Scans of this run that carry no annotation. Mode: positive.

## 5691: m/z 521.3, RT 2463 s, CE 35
[184.1,999]
[185.2,45]
[502.4,453]
[503.5,114]

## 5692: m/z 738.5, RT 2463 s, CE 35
[595.6,20]
[597.5,999]
[598.5,342]

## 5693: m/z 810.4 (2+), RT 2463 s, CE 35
[665.9,110]
[666.6,85]
[680.1,588]
[681.0,150]
[722.6,158]
[736.7,999]
[737.5,191]
[788.2,165]
[1164.6,207]
[1165.6,105]

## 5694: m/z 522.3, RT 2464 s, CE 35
[184.1,999]
[185.2,66]
[502.4,582]
[503.4,147]
[504.5,26]

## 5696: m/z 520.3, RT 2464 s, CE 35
[184.1,999]
[185.1,51]
[502.4,474]
[503.4,103]

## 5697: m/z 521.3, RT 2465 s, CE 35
[184.1,999]
[185.2,63]
[502.4,520]
[503.4,137]
[504.4,23]

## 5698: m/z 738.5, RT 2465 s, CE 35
[597.4,999]
[598.4,323]

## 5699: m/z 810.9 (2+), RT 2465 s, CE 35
[666.1,267]
[680.1,942]
[681.1,191]
[722.7,264]
[736.4,999]
[737.2,886]
[788.7,125]
[1065.6,149]
[1164.6,274]
[1165.6,143]

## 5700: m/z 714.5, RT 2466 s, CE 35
[573.5,999]
[574.6,338]
[600.7,23]
[601.5,128]
[602.6,35]
[696.5,25]

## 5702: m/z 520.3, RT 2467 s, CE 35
[184.2,999]
[185.2,40]
[502.4,479]
[503.4,105]

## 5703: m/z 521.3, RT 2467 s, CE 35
[184.1,999]
[185.1,45]
[502.5,491]
[503.4,142]
[504.5,25]

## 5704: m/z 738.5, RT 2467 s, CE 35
[597.5,999]
[598.5,356]

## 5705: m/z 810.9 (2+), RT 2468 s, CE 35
[666.2,182]
[680.1,596]
[681.1,142]
[722.7,142]
[736.7,999]
[737.6,173]
[787.9,115]
[788.7,158]
[1164.6,182]
[1165.6,98]

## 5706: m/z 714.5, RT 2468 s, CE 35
[573.4,999]
[574.5,355]
[600.7,51]
[601.6,108]
[602.5,48]
[696.3,47]

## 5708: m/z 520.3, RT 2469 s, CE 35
[184.1,999]
[185.2,54]
[502.4,464]
[503.5,131]

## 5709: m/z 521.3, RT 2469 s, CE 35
[184.1,999]
[185.2,62]
[502.4,471]
[503.4,108]
[504.5,20]

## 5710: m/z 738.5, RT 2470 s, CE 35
[597.5,999]
[598.5,307]

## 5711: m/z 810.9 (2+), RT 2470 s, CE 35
[666.6,155]
[679.8,370]
[680.6,393]
[722.6,159]
[736.6,999]
[737.6,252]
[788.3,120]
[1164.6,170]
[1165.6,122]
[1221.7,93]

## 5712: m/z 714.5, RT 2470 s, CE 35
[573.5,999]
[574.5,394]
[600.9,54]
[601.5,131]
[602.5,51]
[696.5,73]

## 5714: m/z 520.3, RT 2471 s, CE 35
[184.1,999]
[185.2,45]
[502.4,425]
[503.4,100]

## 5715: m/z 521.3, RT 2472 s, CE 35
[184.1,999]
[185.2,52]
[502.4,478]
[503.4,113]

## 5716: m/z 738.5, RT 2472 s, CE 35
[306.3,22]
[597.4,999]
[598.5,357]

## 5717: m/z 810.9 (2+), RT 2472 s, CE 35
[665.8,116]
[666.5,88]
[679.8,324]
[680.6,301]
[722.4,92]
[736.7,999]
[737.6,192]
[788.2,152]
[1164.5,204]
[1165.6,103]

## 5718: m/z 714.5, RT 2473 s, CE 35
[573.4,999]
[574.5,364]
[600.4,36]
[601.5,147]
[602.7,53]
[696.5,60]

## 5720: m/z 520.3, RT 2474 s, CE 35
[184.1,999]
[185.1,45]
[502.4,476]
[503.5,121]

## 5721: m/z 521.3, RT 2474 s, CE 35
[184.1,999]
[185.1,52]
[502.4,493]
[503.5,113]

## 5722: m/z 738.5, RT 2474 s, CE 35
[595.4,23]
[597.4,999]
[598.6,394]

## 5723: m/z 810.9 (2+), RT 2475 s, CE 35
[666.6,104]
[680.1,658]
[681.0,178]
[722.7,162]
[736.7,999]
[737.6,202]
[788.2,177]
[1065.6,100]
[1164.6,208]
[1165.6,118]

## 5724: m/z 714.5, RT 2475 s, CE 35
[573.5,999]
[574.5,344]
[600.6,50]
[601.5,154]
[602.5,44]
[695.4,20]
[696.4,51]

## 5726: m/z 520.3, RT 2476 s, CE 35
[184.1,999]
[185.1,44]
[502.4,414]
[503.5,103]

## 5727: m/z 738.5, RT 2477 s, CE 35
[595.7,25]
[597.5,999]
[598.5,349]

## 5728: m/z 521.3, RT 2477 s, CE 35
[184.1,999]
[185.1,64]
[502.4,489]
[503.4,135]
[504.4,33]

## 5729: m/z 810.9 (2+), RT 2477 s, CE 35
[666.0,110]
[666.6,100]
[679.8,317]
[680.6,333]
[723.1,100]
[736.6,999]
[737.6,179]
[788.2,197]
[1164.6,167]
[1165.6,109]

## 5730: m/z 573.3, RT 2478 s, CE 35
[261.2,80]
[264.7,76]
[317.3,130]
[408.4,83]
[507.8,94]
[537.3,243]
[542.4,665]
[543.5,271]
[555.0,999]
[562.1,83]

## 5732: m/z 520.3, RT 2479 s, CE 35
[184.1,999]
[185.2,37]
[502.4,533]
[503.5,107]

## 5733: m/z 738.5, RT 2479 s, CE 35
[595.6,26]
[597.5,999]
[598.6,380]

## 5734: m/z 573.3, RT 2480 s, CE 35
[261.4,123]
[380.7,133]
[499.2,116]
[537.2,352]
[542.5,820]
[544.0,492]
[545.2,105]
[554.4,131]
[555.2,999]
[562.6,526]

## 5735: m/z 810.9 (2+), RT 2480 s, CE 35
[666.2,154]
[679.8,312]
[680.6,332]
[722.7,142]
[736.6,999]
[737.6,178]
[788.1,118]
[793.3,102]
[1065.6,87]
[1164.6,184]

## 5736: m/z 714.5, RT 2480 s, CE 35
[573.5,999]
[574.5,350]
[600.8,59]
[601.5,152]
[602.5,70]
[695.8,22]
[696.6,45]

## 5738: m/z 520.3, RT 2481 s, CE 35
[184.2,999]
[185.2,42]
[502.4,539]
[503.4,134]

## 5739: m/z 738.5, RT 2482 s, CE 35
[595.6,21]
[597.5,999]
[598.6,311]

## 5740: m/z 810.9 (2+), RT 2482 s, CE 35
[666.6,137]
[679.8,387]
[680.6,369]
[722.6,185]
[736.6,999]
[737.5,224]
[788.2,189]
[1164.6,202]
[1165.6,125]
[1221.6,109]

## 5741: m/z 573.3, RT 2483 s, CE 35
[173.1,149]
[261.2,126]
[408.9,121]
[493.0,148]
[537.2,377]
[541.2,124]
[542.5,695]
[543.4,133]
[555.2,999]
[562.8,236]

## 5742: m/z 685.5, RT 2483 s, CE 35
[316.9,37]
[317.6,66]
[573.5,999]
[574.5,40]

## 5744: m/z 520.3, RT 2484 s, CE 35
[184.1,999]
[185.2,50]
[502.4,501]
[503.5,153]

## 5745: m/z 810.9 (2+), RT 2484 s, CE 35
[666.1,170]
[680.1,553]
[681.1,117]
[722.7,148]
[736.7,999]
[737.6,175]
[787.9,109]
[1065.6,87]
[1164.6,225]
[1165.6,97]

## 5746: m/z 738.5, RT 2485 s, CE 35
[595.5,39]
[597.5,999]
[598.6,373]

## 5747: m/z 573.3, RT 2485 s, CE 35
[175.4,66]
[213.3,64]
[313.4,218]
[317.3,137]
[491.2,81]
[507.0,73]
[537.4,100]
[542.4,689]
[543.7,246]
[555.1,999]

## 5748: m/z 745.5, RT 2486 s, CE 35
[335.3,105]
[553.4,140]
[572.5,184]
[573.5,999]
[603.6,122]
[608.4,93]
[647.4,89]
[656.8,112]
[726.9,249]
[727.6,224]

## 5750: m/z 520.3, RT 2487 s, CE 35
[184.1,999]
[185.2,44]
[502.4,459]
[503.4,128]

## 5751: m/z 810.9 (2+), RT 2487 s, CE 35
[665.9,120]
[666.6,131]
[680.1,734]
[681.1,157]
[722.7,175]
[736.7,999]
[737.5,133]
[788.1,183]
[1164.5,226]
[1165.6,133]

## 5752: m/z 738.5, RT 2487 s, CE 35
[595.5,40]
[597.5,999]
[598.5,320]

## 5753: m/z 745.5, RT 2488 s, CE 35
[317.2,113]
[367.4,123]
[553.4,88]
[554.4,132]
[572.6,232]
[573.6,999]
[632.6,111]
[708.5,97]
[727.3,214]
[732.2,106]

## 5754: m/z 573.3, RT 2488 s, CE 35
[261.8,90]
[313.4,180]
[317.2,167]
[516.0,94]
[537.4,114]
[542.5,543]
[543.7,153]
[552.3,85]
[555.2,999]
[562.4,125]

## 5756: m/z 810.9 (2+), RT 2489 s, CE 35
[666.3,194]
[679.8,387]
[680.6,428]
[722.7,131]
[736.6,999]
[737.5,252]
[788.1,149]
[1065.5,119]
[1164.6,226]
[1221.6,131]

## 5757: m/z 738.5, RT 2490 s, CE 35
[595.4,34]
[597.5,999]
[598.5,338]

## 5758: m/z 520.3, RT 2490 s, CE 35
[184.1,999]
[185.1,26]
[502.3,531]
[503.4,124]

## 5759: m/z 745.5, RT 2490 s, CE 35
[553.4,92]
[572.6,212]
[573.5,999]
[589.5,87]
[601.3,119]
[603.6,74]
[605.4,70]
[694.8,88]
[726.8,143]
[727.6,80]

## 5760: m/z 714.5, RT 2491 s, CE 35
[573.5,999]
[574.6,352]
[600.7,42]
[601.5,147]
[602.7,49]
[696.3,73]

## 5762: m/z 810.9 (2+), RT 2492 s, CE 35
[666.1,175]
[680.1,638]
[681.0,128]
[722.4,105]
[723.1,110]
[736.6,999]
[737.6,208]
[793.6,110]
[1164.6,183]
[1165.6,132]

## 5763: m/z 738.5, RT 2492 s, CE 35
[595.4,37]
[596.9,69]
[597.5,999]
[598.5,374]
[625.5,20]

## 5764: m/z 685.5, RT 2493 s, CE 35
[243.2,29]
[317.3,94]
[545.5,23]
[573.4,999]
[574.5,35]
[667.4,27]

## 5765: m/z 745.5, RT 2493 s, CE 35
[317.3,138]
[553.8,81]
[573.3,999]
[574.0,138]
[603.2,149]
[645.4,56]
[656.3,72]
[666.5,60]
[709.5,97]
[727.4,216]

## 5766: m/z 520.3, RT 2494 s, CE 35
[184.2,999]
[185.2,51]
[502.4,673]
[503.4,170]

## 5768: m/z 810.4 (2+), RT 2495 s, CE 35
[666.5,103]
[679.8,370]
[680.6,421]
[722.6,209]
[736.6,999]
[737.6,207]
[788.1,172]
[1164.6,207]
[1165.6,115]
[1221.6,93]

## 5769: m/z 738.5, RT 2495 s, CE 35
[595.5,57]
[597.5,999]
[598.6,280]

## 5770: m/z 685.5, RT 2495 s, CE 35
[243.3,24]
[317.3,150]
[571.5,49]
[572.9,139]
[573.6,999]
[574.5,93]
[666.4,25]
[667.5,36]

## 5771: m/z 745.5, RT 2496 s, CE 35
[317.4,126]
[553.6,111]
[572.9,181]
[573.5,999]
[601.9,213]
[633.4,65]
[656.9,96]
[709.5,102]
[727.0,524]
[728.3,141]

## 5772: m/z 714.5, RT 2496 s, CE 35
[573.5,999]
[574.6,454]
[600.5,70]
[601.5,209]
[602.6,87]
[696.5,69]

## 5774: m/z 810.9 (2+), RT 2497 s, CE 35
[666.1,377]
[679.9,646]
[680.6,546]
[722.8,298]
[736.4,999]
[737.0,851]
[788.2,202]
[1065.6,149]
[1164.6,316]
[1165.6,200]

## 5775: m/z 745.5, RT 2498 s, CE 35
[317.3,109]
[465.7,108]
[572.9,269]
[573.5,999]
[605.3,183]
[647.1,143]
[656.4,112]
[693.9,243]
[726.4,110]
[727.4,135]

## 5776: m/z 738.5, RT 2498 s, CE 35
[595.4,56]
[597.5,999]
[598.6,297]

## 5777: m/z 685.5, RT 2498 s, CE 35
[243.3,23]
[317.3,76]
[545.7,22]
[573.5,999]
[574.5,43]
[668.4,23]

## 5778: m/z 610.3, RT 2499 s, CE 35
[195.1,147]
[365.3,128]
[368.3,87]
[397.2,999]
[398.3,238]
[436.2,107]
[448.3,899]
[449.3,231]
[577.4,214]
[578.4,77]

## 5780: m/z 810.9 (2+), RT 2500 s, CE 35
[666.1,260]
[679.9,642]
[680.6,504]
[722.6,202]
[736.3,999]
[737.1,897]
[788.2,316]
[1065.6,140]
[1164.6,350]
[1165.5,177]

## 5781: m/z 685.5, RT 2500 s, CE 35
[313.4,39]
[317.3,103]
[571.5,25]
[573.5,999]
[574.6,43]
[666.4,22]
[668.5,31]

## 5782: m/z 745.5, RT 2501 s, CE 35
[317.2,112]
[335.3,128]
[572.0,82]
[573.5,999]
[601.5,139]
[693.8,74]
[709.3,158]
[726.2,136]
[727.3,175]
[728.5,171]

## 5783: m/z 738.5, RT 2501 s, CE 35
[595.5,72]
[596.9,126]
[597.6,999]
[598.6,359]
[625.7,20]

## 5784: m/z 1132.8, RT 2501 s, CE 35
[665.4,41]
[1043.6,49]
[1083.7,28]
[1101.5,999]
[1102.6,62]

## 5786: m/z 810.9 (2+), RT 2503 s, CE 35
[666.1,293]
[680.1,999]
[680.9,146]
[722.5,177]
[723.1,160]
[736.4,839]
[737.1,830]
[788.2,212]
[1164.6,312]
[1165.6,230]

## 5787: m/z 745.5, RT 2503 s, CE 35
[317.3,99]
[572.5,133]
[573.5,999]
[601.6,69]
[602.4,68]
[605.6,72]
[607.4,70]
[694.3,191]
[709.0,114]
[727.5,174]

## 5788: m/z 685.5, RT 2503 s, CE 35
[313.4,22]
[317.4,89]
[318.2,20]
[573.5,999]
[574.6,52]
[666.4,25]

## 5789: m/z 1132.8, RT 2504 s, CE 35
[665.4,22]
[1043.6,28]
[1101.5,999]
[1102.4,45]

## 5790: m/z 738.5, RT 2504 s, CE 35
[595.5,88]
[597.4,999]
[598.5,327]

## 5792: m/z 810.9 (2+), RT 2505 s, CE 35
[666.1,270]
[680.1,999]
[681.1,153]
[723.1,140]
[736.4,798]
[737.1,855]
[1065.5,184]
[1164.6,303]
[1165.6,162]
[1221.6,154]

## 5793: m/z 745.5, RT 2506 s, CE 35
[317.4,82]
[335.3,115]
[415.1,71]
[573.5,999]
[601.8,82]
[602.7,68]
[603.6,82]
[656.2,139]
[726.5,79]
[727.3,105]

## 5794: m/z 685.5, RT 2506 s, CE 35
[313.4,20]
[317.3,125]
[573.4,999]
[574.5,53]
[667.2,20]
[668.5,28]

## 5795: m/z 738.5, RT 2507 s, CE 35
[595.5,103]
[597.4,999]
[598.5,355]

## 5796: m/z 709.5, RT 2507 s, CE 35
[317.2,23]
[579.3,26]
[595.5,334]
[596.7,459]
[597.5,999]
[598.5,192]
[673.3,21]
[689.4,23]
[691.3,29]

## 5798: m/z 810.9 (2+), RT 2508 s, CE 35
[666.2,192]
[680.1,540]
[681.1,147]
[722.7,143]
[736.7,999]
[737.6,168]
[788.2,164]
[1164.6,188]
[1165.6,98]
[1221.6,91]

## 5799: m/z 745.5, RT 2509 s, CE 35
[335.6,102]
[572.8,307]
[573.5,999]
[601.6,166]
[605.4,238]
[647.5,156]
[694.2,86]
[709.3,209]
[726.8,115]
[727.5,178]

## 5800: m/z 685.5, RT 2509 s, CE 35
[317.5,53]
[318.4,26]
[572.8,86]
[573.5,999]
[574.5,63]
[667.3,23]
[668.4,20]

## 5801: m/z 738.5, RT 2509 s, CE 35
[595.5,104]
[597.4,999]
[598.5,273]
[626.9,21]

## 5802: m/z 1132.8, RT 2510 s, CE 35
[665.3,36]
[1043.3,36]
[1100.8,20]
[1101.4,999]
[1102.6,44]

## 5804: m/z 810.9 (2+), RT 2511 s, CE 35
[666.1,150]
[680.1,589]
[681.1,130]
[722.7,175]
[736.6,999]
[737.6,221]
[1065.5,88]
[1164.7,162]
[1165.6,97]
[1221.6,92]

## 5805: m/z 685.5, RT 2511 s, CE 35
[313.3,24]
[317.3,129]
[572.9,62]
[573.5,999]
[574.6,63]

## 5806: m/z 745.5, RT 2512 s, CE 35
[317.4,100]
[571.5,78]
[572.9,186]
[573.6,999]
[601.8,92]
[602.5,145]
[605.5,202]
[694.2,151]
[726.4,216]
[727.3,193]

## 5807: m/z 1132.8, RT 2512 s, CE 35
[1043.4,72]
[1101.5,999]
[1102.6,44]

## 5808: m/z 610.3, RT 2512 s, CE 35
[195.1,144]
[365.3,130]
[368.3,95]
[397.3,999]
[398.3,261]
[436.2,125]
[448.3,825]
[449.3,208]
[577.3,231]
[578.3,74]

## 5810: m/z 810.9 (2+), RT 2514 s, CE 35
[666.1,185]
[680.1,847]
[680.9,160]
[722.6,209]
[736.4,999]
[737.1,771]
[788.2,319]
[1164.6,296]
[1165.6,162]
[1221.6,181]

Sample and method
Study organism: Glycine max
Acquired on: LTQ-FT (Thermo Fisher Scientific)
This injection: tissue: green seed; organism: Glycine max; cultivar: Koitozairai
Data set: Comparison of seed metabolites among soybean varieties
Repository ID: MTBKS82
